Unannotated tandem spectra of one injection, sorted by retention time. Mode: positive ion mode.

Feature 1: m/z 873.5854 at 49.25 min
Ion m/z	abundance
116.0432	4
122.0798	4
184.0728	100
185.0775	10
283.0184	66
284.0200	5
287.2358	9
377.4387	4
397.8117	4
424.3285	5
521.1141	4
667.6567	4
732.4729	4
873.5881	14

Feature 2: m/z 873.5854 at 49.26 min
Ion m/z	abundance
283.0419	52
587.5115	8
589.5784	30
590.6403	23
591.6323	95
613.5168	100
631.6705	8
688.6791	7
732.3713	13
786.4009	23
814.5873	7
854.9387	11
855.7509	36
856.6858	10

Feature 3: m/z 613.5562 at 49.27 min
Ion m/z	abundance
185.1436	9
201.2525	8
203.1646	29
213.1644	8
253.3073	10
269.2191	100
271.2838	13
287.2783	26
309.2747	18
327.3811	11
343.2036	12
345.2893	8
381.4370	10
557.4447	15

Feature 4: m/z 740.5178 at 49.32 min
Ion m/z	abundance
183.9900	21
557.5702	2
599.5281	100
642.5181	3
680.6331	2
681.5013	11

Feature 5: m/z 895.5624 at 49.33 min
Ion m/z	abundance
282.9897	37
429.2656	3
613.5845	100
635.5951	83
653.5807	15

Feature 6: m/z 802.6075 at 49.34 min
Ion m/z	abundance
184.0433	100
413.1993	12
466.3112	12
482.5807	11
522.2627	11
582.6023	18
584.4550	13
702.2979	17
704.5675	13
707.2817	36
743.5856	26
759.6525	12
760.2562	12
784.4900	18

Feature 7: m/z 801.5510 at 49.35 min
Ion m/z	abundance
341.4044	27
521.6249	21
532.6353	25
582.5475	24
616.7188	29
660.5718	20
661.3639	49
662.6328	20
677.7947	23
717.4714	38
742.2495	33
758.7998	64
783.6763	100
798.7085	21

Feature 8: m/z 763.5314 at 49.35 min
Ion m/z	abundance
124.9999	2
184.0728	100
185.0764	14
325.1577	8
343.1671	3
578.5215	6
665.4548	45

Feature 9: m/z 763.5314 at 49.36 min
Ion m/z	abundance
183.9903	19
184.9819	3
479.2883	2
577.5884	12
578.5758	87
622.6218	4
626.5462	2
665.5522	100
745.6605	3

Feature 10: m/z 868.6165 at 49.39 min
Ion m/z	abundance
184.0391	16
531.4299	21
608.5614	22
649.9465	15
683.6097	20
685.5676	100
767.6462	20
786.6245	17
791.6526	19
801.5212	20
808.5240	51
809.6211	22
850.1188	27
851.1323	43

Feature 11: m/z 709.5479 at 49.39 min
Ion m/z	abundance
184.0730	100
185.0766	36
186.0774	29
187.0809	4

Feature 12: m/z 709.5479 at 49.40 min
Ion m/z	abundance
184.0065	100
184.9908	45
185.9805	39
187.0292	6
585.5804	3
649.5548	2
651.6118	3
691.5449	4
692.5101	4

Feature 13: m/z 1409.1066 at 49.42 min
Ion m/z	abundance
703.6376	76
704.6719	6
705.6688	6
706.6111	77
717.6593	4
720.6843	8
809.7595	2
886.6744	2
887.7800	4
889.0663	11
889.6940	100
890.5317	3

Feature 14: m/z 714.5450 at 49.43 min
Ion m/z	abundance
184.0448	100
375.3081	2
474.3644	3
476.5117	5
502.3591	7
504.2839	3
531.3572	3
573.6359	36
654.5399	14
655.6002	14
695.8281	3
696.7031	5

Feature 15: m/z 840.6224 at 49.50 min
Ion m/z	abundance
184.0612	48
262.2655	4
457.2878	6
622.9547	4
627.5540	6
654.6107	9
655.6332	100
742.6921	10
764.5952	5
780.4998	11
781.7083	39
822.6927	57
823.6296	8
832.1190	6

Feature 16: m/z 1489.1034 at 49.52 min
Ion m/z	abundance
706.6115	76
707.6227	26
720.6397	14
721.6329	3
782.6287	100
783.6428	39
796.6468	14
797.6664	6
889.7205	5
965.7136	6
966.7007	4
1429.1689	5
1430.2385	3

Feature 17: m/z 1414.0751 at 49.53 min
Ion m/z	abundance
706.6439	96
707.6228	100
708.6058	24
720.6702	12
721.6990	15
722.6531	4
792.7542	2
889.7139	4
890.6881	7
891.6520	2
1354.1520	5
1355.1003	3

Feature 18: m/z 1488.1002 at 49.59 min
Ion m/z	abundance
704.6196	3
706.5654	77
707.5376	3
720.5284	13
781.7209	3
782.6150	100
783.6082	5
796.5739	14
867.7212	2
889.7678	5
965.8197	8
966.7797	4
967.7555	4
1429.0167	4

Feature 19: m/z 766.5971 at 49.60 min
Ion m/z	abundance
146.9816	25
184.0729	100
185.0764	4
327.1556	3
328.1588	2
339.2887	4
340.2924	5
341.2952	3
561.4857	10
583.4713	18
625.5095	12
668.4585	38
707.4580	4
766.5878	3

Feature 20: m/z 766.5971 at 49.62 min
Ion m/z	abundance
184.0837	7
583.5709	22
623.6387	3
624.7074	6
625.5565	42
668.5022	44
707.5327	100
708.5656	5
748.6534	3
749.6324	7

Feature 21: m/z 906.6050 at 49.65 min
Ion m/z	abundance
388.1365	11
605.6415	9
625.3336	11
646.8013	33
750.5266	10
761.6870	9
766.7443	9
846.5234	34
847.9456	100
848.8649	14
863.0160	13
870.8612	9
888.6727	12
889.4677	14

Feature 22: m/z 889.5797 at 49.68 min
Ion m/z	abundance
283.0419	82
284.0118	15
285.0911	20
605.4424	23
607.7482	18
629.5649	79
659.8580	20
660.5114	36
661.6322	24
706.6338	100
804.5737	33
829.3223	15
829.9309	20
871.5498	51

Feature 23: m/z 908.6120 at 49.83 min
Ion m/z	abundance
357.1376	24
388.0835	21
429.2149	25
430.2585	24
431.1729	23
723.5729	23
725.6208	20
781.0831	23
847.8657	27
849.6859	100
850.6556	76
873.5548	26
890.9708	69
891.7299	33

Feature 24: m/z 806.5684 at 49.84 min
Ion m/z	abundance
183.9888	100
227.0580	3
285.0021	6
343.2990	4
370.2830	4
400.2029	3
624.4757	8
626.7979	4
644.5656	14
652.4688	4
708.4908	12
747.5103	5
750.4031	6
788.5664	5

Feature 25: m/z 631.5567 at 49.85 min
Ion m/z	abundance
271.2140	4
272.2350	6
273.2399	4
341.3286	57
342.3392	100
343.3379	64
396.3962	2
613.4959	2
631.5630	14

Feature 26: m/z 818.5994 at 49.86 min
Ion m/z	abundance
183.9933	47
280.8594	82
562.5481	17
635.4275	40
685.5195	100
720.6003	99
783.9359	71

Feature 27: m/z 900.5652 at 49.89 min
Ion m/z	abundance
126.9208	6
174.8796	5
184.0728	68
270.9759	6
283.0185	100
284.0188	15
388.3013	5
388.3259	5
469.0308	5
519.2428	5
611.7988	5
618.5496	14
663.4113	6
725.1403	6

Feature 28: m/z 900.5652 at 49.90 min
Ion m/z	abundance
283.0077	46
284.0863	13
529.2659	4
558.6852	7
576.7747	6
588.3276	4
605.4694	4
618.5356	5
639.6200	11
640.5919	100
642.0825	4
658.7483	4
856.8591	5
882.5515	8

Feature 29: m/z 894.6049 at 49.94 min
Ion m/z	abundance
371.2512	21
372.1334	26
492.2807	20
612.5666	22
709.6324	48
725.8783	26
744.0811	30
782.5001	27
814.8143	59
834.1678	64
844.6077	52
859.4381	33
875.6512	98
876.6268	100

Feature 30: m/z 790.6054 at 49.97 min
Ion m/z	abundance
184.2329	58
220.1861	8
311.2553	37
352.2906	8
523.4174	19
627.1588	30
692.5671	100
699.3048	8
714.5326	32
732.0933	23
732.9340	26
759.2272	20
762.7903	10
772.7683	43

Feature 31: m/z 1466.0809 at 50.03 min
Ion m/z	abundance
706.6392	2
732.6198	78
733.6177	100
734.5822	27
746.7003	13
747.6541	16
748.6224	5
760.7060	5
915.5789	6
916.6779	9
917.6030	2
1406.1532	4
1407.0759	3

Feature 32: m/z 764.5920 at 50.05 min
Ion m/z	abundance
124.9991	2
184.0729	100
185.0767	13
327.1552	8
339.2888	4
340.2914	4
345.1638	2
347.1862	2
624.5048	10
667.4553	59

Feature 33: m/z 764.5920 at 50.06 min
Ion m/z	abundance
183.9916	11
481.2782	2
580.5554	2
623.5402	5
624.5469	65
667.5436	100
707.5840	7
747.7229	2

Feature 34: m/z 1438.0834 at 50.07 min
Ion m/z	abundance
706.5786	90
720.5751	9
732.5807	100
733.5139	3
746.6193	15
889.6580	6
915.6422	5
916.6997	2
1379.0552	5

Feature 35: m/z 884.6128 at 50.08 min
Ion m/z	abundance
183.9367	100
421.9622	15
578.5781	18
699.4993	15
701.6534	36
702.5952	15
824.6924	31
825.5750	16
826.8336	23
840.8368	16
841.5255	15
865.8032	15
866.6639	28
867.5804	43

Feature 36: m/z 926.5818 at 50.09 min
Ion m/z	abundance
283.0795	6
353.0671	7
383.2491	15
603.8860	10
629.5553	8
643.5424	6
662.4392	6
666.5178	100
668.6885	7
732.6398	38
869.0302	7
908.6864	29
909.5485	8
917.7891	7

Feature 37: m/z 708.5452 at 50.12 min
Ion m/z	abundance
124.9998	2
184.0731	100
185.0768	26
186.0774	12

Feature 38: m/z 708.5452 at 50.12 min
Ion m/z	abundance
183.9874	100
185.0616	32
186.0303	14

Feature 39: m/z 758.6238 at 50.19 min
Ion m/z	abundance
184.0035	100
185.0484	12
186.0717	4
281.2316	3
429.2402	2
503.1763	9
604.7314	3
643.9747	3
682.7080	17
698.9330	3
699.6772	14
700.7109	11

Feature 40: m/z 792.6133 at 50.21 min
Ion m/z	abundance
184.0959	24
524.3308	2
575.4061	3
605.6000	4
607.6605	8
609.6111	16
610.6588	3
612.7304	3
651.5171	10
694.5076	17
733.4958	100
734.6808	11
765.7034	3
774.7281	7

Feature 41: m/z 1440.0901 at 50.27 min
Ion m/z	abundance
706.6185	76
707.5933	94
708.6127	22
720.6929	12
721.6131	15
732.6012	80
733.6230	100
734.6311	32
746.6370	13
747.6282	16
890.7050	8
916.7057	14
917.7611	8
1380.0652	8

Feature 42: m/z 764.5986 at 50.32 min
Ion m/z	abundance
184.0424	100
480.4045	4
524.4063	8
578.7274	2
579.5596	11
623.5581	86
666.5187	58
705.8994	3
706.7173	4
746.6692	4

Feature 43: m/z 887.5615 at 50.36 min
Ion m/z	abundance
264.9976	2
282.9987	100
603.2322	2
605.5997	39
627.5909	36
645.5808	5

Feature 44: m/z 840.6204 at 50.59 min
Ion m/z	abundance
311.3570	18
422.7354	9
480.2716	31
614.4252	10
657.4465	21
658.3663	5
732.6160	13
742.5524	6
780.5312	6
781.6058	33
794.4163	5
795.3197	3
820.4347	9
822.6903	100

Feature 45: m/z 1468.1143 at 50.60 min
Ion m/z	abundance
732.5793	45
733.6240	98
734.5969	100
735.6180	52
736.6562	22
746.6260	7
747.6862	16
748.6163	19
749.6874	10
916.8019	4
917.7119	8
918.7687	6
1408.1006	7
1409.1447	5

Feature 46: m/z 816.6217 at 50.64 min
Ion m/z	abundance
183.9952	100
452.3579	13
460.1295	13
479.4644	14
550.4752	15
551.5357	19
552.3845	24
718.4814	60
727.6576	20
734.4730	30
756.8063	36
757.7939	79
796.6107	40
798.6191	13

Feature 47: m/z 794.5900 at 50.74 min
Ion m/z	abundance
184.0147	11
482.2504	2
538.5872	4
566.3279	3
610.5628	3
611.4728	100
612.5306	7
622.7073	3
695.5228	4
734.4645	2
735.4758	38
748.5739	2
784.1495	4

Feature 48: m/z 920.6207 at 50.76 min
Ion m/z	abundance
307.3045	29
536.4092	57
662.8449	29
795.6039	38
823.6082	39
833.4358	55
861.3623	46
862.8221	46
877.7700	31
902.0520	65
902.7610	93
903.5513	85
904.8809	49
920.6267	100

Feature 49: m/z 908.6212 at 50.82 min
Ion m/z	abundance
184.0490	20
415.2567	29
500.2199	11
604.1881	28
626.2565	35
648.5859	17
778.7183	11
832.6229	20
848.5869	20
849.4491	26
850.7725	21
890.5708	100
891.7471	33
908.6257	42

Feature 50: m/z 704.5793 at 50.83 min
Ion m/z	abundance
184.0302	100
185.0883	16
686.6841	15

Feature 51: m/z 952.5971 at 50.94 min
Ion m/z	abundance
356.0562	7
610.6785	8
690.6321	7
691.6884	21
692.5675	100
694.1984	9
728.6320	8
758.6703	13
804.7185	11
865.5902	9
917.3833	8
934.6615	18
937.5958	8
952.5917	42

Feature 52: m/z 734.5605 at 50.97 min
Ion m/z	abundance
184.0212	100
185.0212	29
186.1137	10
482.4452	3

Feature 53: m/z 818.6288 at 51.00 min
Ion m/z	abundance
184.1392	54
491.3889	8
550.6554	9
633.7064	39
635.6990	18
669.4193	11
704.1849	9
758.7828	9
759.6724	100
760.6613	21
783.0050	15
800.7593	18
801.7788	21
809.0619	18

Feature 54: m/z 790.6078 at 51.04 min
Ion m/z	abundance
183.9997	62
524.4703	9
605.6195	19
649.5411	100
650.3619	2
692.5649	20
731.6420	7
772.5377	5

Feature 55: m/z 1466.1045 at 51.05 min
Ion m/z	abundance
706.6570	8
707.6521	8
732.6510	83
733.6318	100
734.6128	22
746.6409	13
747.6826	13
748.7017	3
758.6650	9
759.6481	10
760.6626	4
915.7845	6
916.6904	7
1406.1523	5

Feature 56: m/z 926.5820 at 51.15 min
Ion m/z	abundance
283.0416	36
638.2483	9
644.5087	33
666.6470	100
683.4481	9
722.7460	9
781.7466	9
825.6851	11
866.7723	21
867.9613	15
871.7930	14
878.9415	10
908.2300	15
908.8751	17

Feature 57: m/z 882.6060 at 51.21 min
Ion m/z	abundance
450.0917	34
476.3428	33
572.3741	32
573.3488	10
600.4796	23
603.3699	13
657.4796	49
699.5740	44
718.4130	81
790.0553	18
794.9886	11
822.5492	100
823.3674	34
863.2709	47

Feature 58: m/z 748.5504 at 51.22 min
Ion m/z	abundance
184.0195	100
361.1909	7
387.1004	11
388.3510	19
400.2314	6
462.3827	5
466.4343	5
476.4781	5
520.6031	6
563.6282	51
650.7635	15
693.3135	5
728.0635	7
729.5558	8

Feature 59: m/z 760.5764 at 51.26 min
Ion m/z	abundance
183.9900	100
185.0041	26
186.0005	11

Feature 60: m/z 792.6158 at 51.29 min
Ion m/z	abundance
184.0099	100
606.5747	3
607.6012	14
649.5764	7
650.6942	9
651.6074	88
652.5294	2
694.5612	4
733.6215	12
774.4642	2

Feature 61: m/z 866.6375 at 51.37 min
Ion m/z	abundance
184.0104	86
224.0186	11
430.1798	50
672.3158	100
677.0079	23
683.5214	22
698.2026	41
848.7990	50
849.7881	80

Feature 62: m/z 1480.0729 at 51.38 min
Ion m/z	abundance
720.5844	68
721.5832	100
722.6793	19
734.6449	14
735.7928	17
746.6480	12
747.6585	13
758.5934	94
759.5989	99
760.6261	25
772.6692	10
773.6058	14
942.6644	9
1420.1021	10

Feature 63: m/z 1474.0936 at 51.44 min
Ion m/z	abundance
714.6746	12
715.7540	12
716.6080	100
730.6814	11
732.7700	7
742.7350	17
758.6233	78
759.6531	15
760.7640	4
767.6785	3
772.7463	14
899.7041	5
941.7036	6
1415.2546	5

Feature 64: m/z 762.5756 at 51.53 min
Ion m/z	abundance
124.9996	3
184.0729	100
185.0766	19
186.0774	19
187.0807	4
621.4830	2

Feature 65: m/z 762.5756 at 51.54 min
Ion m/z	abundance
184.0188	100
185.0152	27
185.9814	23
187.0701	6
577.5587	56
621.5133	29
664.5870	3
703.6287	9
719.5559	27
744.6748	11

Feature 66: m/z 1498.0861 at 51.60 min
Ion m/z	abundance
706.6168	9
716.7798	9
732.6298	41
739.8515	10
740.6335	81
754.5704	15
758.5931	100
766.7064	61
772.7943	10
780.6624	12
782.6945	9
792.7241	13
941.8118	11
1439.1306	18

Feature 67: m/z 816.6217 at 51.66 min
Ion m/z	abundance
184.1604	17
185.1508	4
629.7318	9
630.9122	10
631.6386	95
633.6270	10
675.7146	54
689.0154	9
704.5715	5
718.6755	100
756.7406	16
757.5726	28
758.9460	9
799.0187	16

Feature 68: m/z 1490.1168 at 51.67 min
Ion m/z	abundance
732.5695	100
746.7181	17
758.6130	99
759.6378	3
772.7050	15
915.7827	6
941.7091	8
1431.0839	6

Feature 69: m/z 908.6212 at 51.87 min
Ion m/z	abundance
308.0141	15
430.1989	13
504.4456	23
559.4473	15
605.7090	12
627.8671	11
628.5961	13
629.3204	17
648.6558	25
659.4924	20
705.5652	14
826.8124	16
848.7528	100
890.6511	13

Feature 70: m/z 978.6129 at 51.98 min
Ion m/z	abundance
240.2217	14
309.7640	19
371.3608	16
395.2633	13
518.7211	24
576.3573	24
616.3854	24
626.7812	17
709.5059	15
722.6381	20
784.7247	100
942.9297	23
960.9933	25
961.6029	26

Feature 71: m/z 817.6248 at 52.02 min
Ion m/z	abundance
184.0272	100
385.1786	42
614.8463	30
631.8606	24
633.3922	31
635.9067	59
636.6686	41
672.3817	53
681.4323	31
720.5979	46
759.7388	44
762.6346	28
800.8730	30
801.6538	30

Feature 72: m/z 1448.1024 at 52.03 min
Ion m/z	abundance
690.6134	77
704.6301	12
758.6420	100
772.6931	13
873.7729	4
941.6984	8
1389.2104	4

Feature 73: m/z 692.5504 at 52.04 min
Ion m/z	abundance
184.0411	100
185.0416	33
186.0858	12
450.4312	2
452.3593	6
482.5029	3
674.5806	2
675.4481	4

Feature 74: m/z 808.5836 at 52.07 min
Ion m/z	abundance
184.0670	100
247.2688	2
384.3676	3
526.4399	2
602.6718	4
603.6326	3
616.7142	4
624.6367	3
625.6954	14
628.7922	85
630.9689	3
646.7891	26
710.5953	3
749.4838	78

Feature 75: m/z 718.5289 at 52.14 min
Ion m/z	abundance
184.0699	58
267.1769	50
295.1268	41
301.2791	30
357.2889	19
377.2631	100
379.3786	75
564.5520	15
571.7676	38
577.6820	23
636.4498	67
657.4298	44
673.4760	18
674.8462	49

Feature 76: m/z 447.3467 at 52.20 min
Ion m/z	abundance
99.1361	12
141.0540	77
149.0363	4
289.0332	100
307.1976	37
307.8698	2
387.0732	2
429.2317	3

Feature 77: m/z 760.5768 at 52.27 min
Ion m/z	abundance
184.0027	100
185.0052	27
185.9969	12

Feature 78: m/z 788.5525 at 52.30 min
Ion m/z	abundance
184.0191	24
185.0384	7
186.0852	4
603.6028	95
647.5448	100
665.6588	6
690.6370	7
729.5536	10
745.5195	91

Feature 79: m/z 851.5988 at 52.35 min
Ion m/z	abundance
184.0540	65
371.2919	41
555.3616	30
567.4094	37
568.4479	32
579.3326	56
653.8019	31
666.4713	78
667.4615	63
708.6986	37
752.6877	43
764.4615	100
767.7025	70
792.7413	31

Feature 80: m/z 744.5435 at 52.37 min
Ion m/z	abundance
184.0672	100
185.0353	29
269.1119	9
462.0402	2
531.3717	3
575.8922	15
598.6087	5
602.6523	7
603.5975	16
647.6011	75
684.5996	10
688.5465	5
701.6898	2

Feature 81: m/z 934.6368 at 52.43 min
Ion m/z	abundance
351.4200	6
634.7375	6
655.4937	10
751.9490	11
772.7253	9
782.2709	13
822.4352	7
832.6892	7
844.7507	9
874.7112	17
876.0071	15
878.5988	29
879.6472	100
916.5491	7

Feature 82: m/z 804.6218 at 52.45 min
Ion m/z	abundance
184.0723	54
343.1548	16
468.2512	27
522.3374	38
524.3213	32
574.6627	20
626.8080	24
663.5725	25
706.4867	27
731.4053	32
745.4847	69
761.4432	100
786.8755	47
787.5653	22

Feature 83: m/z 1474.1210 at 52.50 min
Ion m/z	abundance
690.5863	85
704.6909	11
716.5623	25
730.7649	3
742.7957	3
758.6355	26
772.7941	6
784.6314	100
785.6519	3
798.7584	13
873.7344	4
941.6759	2
967.8110	7
1415.2697	6

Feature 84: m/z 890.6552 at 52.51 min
Ion m/z	abundance
545.4188	15
548.6565	21
626.8765	26
687.2961	21
707.5170	52
728.5015	20
746.5356	37
827.6549	15
830.7664	68
831.7125	100
832.4229	18
835.5665	83
872.7830	27
873.6365	19

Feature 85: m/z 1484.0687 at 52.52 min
Ion m/z	abundance
93.0692	4
157.2013	3
161.8176	4
184.0730	100
185.0764	5
186.0768	3
534.8055	4
601.5180	45
696.9307	3
774.4041	3
1209.7864	3
1216.7556	4
1297.8208	19
1412.0264	4

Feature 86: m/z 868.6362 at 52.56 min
Ion m/z	abundance
184.0184	100
478.7082	11
563.6830	16
586.2014	17
601.6371	11
612.4686	11
683.7896	13
685.5812	10
727.7242	9
806.6097	15
807.7223	9
808.5784	47
809.5497	23
851.5837	9

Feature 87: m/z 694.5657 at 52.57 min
Ion m/z	abundance
125.0000	3
184.0732	100
185.0768	27
186.0776	13

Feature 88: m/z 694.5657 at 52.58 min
Ion m/z	abundance
183.9734	100
185.1046	30
255.2674	15
353.3879	10
373.3243	12
375.3511	9
505.4565	11
570.3959	9
604.3962	9
634.5565	15
648.6182	11
650.4761	20
651.5504	9
684.2779	41

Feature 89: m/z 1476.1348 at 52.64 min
Ion m/z	abundance
690.6427	16
691.6157	17
692.6299	100
706.6468	13
716.6108	9
717.6279	15
758.6325	13
759.7076	16
784.6709	89
785.6537	28
786.6517	6
798.6667	18
967.6740	14
1417.1753	6

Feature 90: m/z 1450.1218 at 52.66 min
Ion m/z	abundance
690.6484	17
691.6469	18
692.6243	100
704.7195	6
706.6476	10
716.7411	5
717.7554	4
733.5753	5
758.6471	90
759.6473	20
760.7079	6
772.6195	17
941.7157	12
1391.1339	6

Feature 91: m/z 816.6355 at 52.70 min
Ion m/z	abundance
183.9914	100
550.3386	23
610.3243	2
624.0170	3
675.4202	4
718.5262	10
757.5800	11
806.1121	3

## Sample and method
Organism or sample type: Homo sapiens
Acquired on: LTQ Orbitrap Velos
Preparation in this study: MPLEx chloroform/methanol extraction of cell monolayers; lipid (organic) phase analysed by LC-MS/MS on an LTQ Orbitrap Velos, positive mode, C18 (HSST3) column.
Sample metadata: strain: Calu-3; treatment: mock infection; material: cultured lung cells, lipid extract; extract: MPLEx chloroform/methanol, organic phase (lipids); time: 12 h; method: lipidomics LC-MS/MS, positive mode, C18 column, LTQ Orbitrap Velos
Project: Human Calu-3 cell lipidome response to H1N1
